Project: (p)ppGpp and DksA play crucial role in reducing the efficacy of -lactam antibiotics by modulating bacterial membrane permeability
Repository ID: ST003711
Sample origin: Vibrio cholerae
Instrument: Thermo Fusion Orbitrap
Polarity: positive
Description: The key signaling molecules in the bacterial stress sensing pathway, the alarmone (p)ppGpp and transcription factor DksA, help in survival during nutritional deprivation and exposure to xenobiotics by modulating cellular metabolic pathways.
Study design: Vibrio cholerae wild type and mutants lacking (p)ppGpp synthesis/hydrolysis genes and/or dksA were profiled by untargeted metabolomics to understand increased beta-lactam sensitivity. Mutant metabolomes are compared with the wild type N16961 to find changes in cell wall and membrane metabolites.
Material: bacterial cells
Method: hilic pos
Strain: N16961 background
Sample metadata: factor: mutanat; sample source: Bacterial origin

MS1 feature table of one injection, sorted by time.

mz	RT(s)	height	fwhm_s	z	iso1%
868.082	121	7.0e3	31	-	-
360.977	123	4.6e4	68	-	-
483.020	123	1.1e4	33	-	-
309.971	123	6.8e3	42	-	-
481.023	123	6.7e3	31	-	-
161.092	125	3.8e4	14	-	-
202.217	125	2.9e4	37	-	-
246.097	125	1.9e4	19	-	-
886.536	125	1.8e4	31	1	73
252.973	125	8.7e3	38	-	-
351.511	125	6.3e3	10	-	-
426.262	127	7.3e4	21	1	25
492.249	127	4.8e4	14	-	-
722.533	127	3.5e4	40	-	-
362.974	127	2.1e4	53	-	-
601.069	127	1.3e4	33	-	-
436.282	127	1.3e4	9	-	-
272.186	127	9.9e3	14	-	-
476.275	127	9.2e3	7	-	-
402.517	127	7.9e3	37	-	-
428.020	127	6.7e3	28	-	-
313.274	127	6.4e3	16	-	-
491.237	127	5.6e3	11	-	-
563.524	128	5.3e4	46	-	-
130.086	128	4.4e4	10	-	-
725.529	128	2.4e4	44	-	-
716.026	128	2.0e4	49	-	-
108.993	128	1.2e4	44	-	-
264.108	128	1.1e4	21	-	-
616.527	128	1.1e4	40	-	-
430.017	128	1.1e4	40	-	-
521.984	128	8.2e3	44	-	-
562.525	130	5.8e4	46	-	-
419.552	130	5.2e4	31	-	-
305.976	130	2.4e4	49	-	-
881.543	130	1.6e4	46	-	-
525.559	130	1.4e4	16	-	-
502.052	130	1.1e4	37	-	-
429.019	130	8.8e3	42	-	-
567.518	130	7.7e3	40	-	-
792.573	130	7.3e3	26	-	-
404.514	130	6.9e3	14	-	-
415.977	130	6.3e3	24	-	-
608.557	130	5.5e3	21	-	-
454.522	130	5.5e3	16	-	-
882.542	132	2.1e4	46	-	-
726.527	132	1.9e4	38	1	59
610.056	132	1.8e4	30	-	-
413.980	132	8.7e3	46	-	-
424.246	132	8.3e3	21	-	-
717.561	132	6.8e3	17	-	-
719.539	132	6.7e3	38	-	-
286.310	134	2.5e4	12	-	-
258.108	134	1.4e4	17	-	-
244.227	134	1.1e4	15	-	-
197.973	134	1.0e4	44	-	-
559.529	134	1.0e4	40	-	-
659.064	134	9.9e3	18	-	-
192.175	134	9.5e3	17	-	-
411.983	134	9.1e3	44	-	-
350.512	134	8.8e3	42	-	-
618.524	134	8.1e3	35	-	-
564.522	135	4.2e4	46	-	-
981.079	135	3.1e4	26	-	-
884.538	135	2.6e4	46	1	88
883.540	135	2.6e4	46	-	-
421.549	135	2.6e4	28	-	-
979.082	135	2.4e4	24	-	-
554.556	135	2.4e4	30	-	-
721.534	135	2.3e4	46	-	-
712.567	135	2.2e4	31	-	-
873.575	135	2.1e4	31	-	-
548.066	135	2.1e4	30	-	-
252.109	135	1.6e4	15	-	-
880.545	135	1.0e4	40	-	-
927.077	135	9.1e3	24	-	-
236.038	135	9.0e3	28	-	-
127.050	135	8.6e3	15	-	-
431.016	135	7.9e3	24	-	-
614.530	135	7.2e3	30	-	-
375.017	135	6.9e3	17	-	-
581.558	135	6.5e3	17	-	-
871.078	137	8.3e4	33	-	-
877.069	137	6.2e4	28	1	55
603.066	137	6.1e4	35	-	-
418.554	137	5.4e4	31	-	-
608.059	137	5.0e4	31	-	-
561.527	137	3.8e4	46	-	-
470.559	137	3.4e4	26	-	-
821.070	137	2.9e4	33	-	-
558.051	137	2.3e4	35	-	-
368.546	137	1.7e4	33	-	-
526.557	137	1.5e4	33	-	-
654.073	137	1.5e4	38	-	-
871.577	137	1.4e4	35	-	-
469.560	137	1.4e4	31	-	-
349.514	137	1.2e4	42	-	-
825.064	137	1.2e4	26	-	-
720.536	137	1.2e4	44	-	-
476.550	137	9.6e3	30	-	-
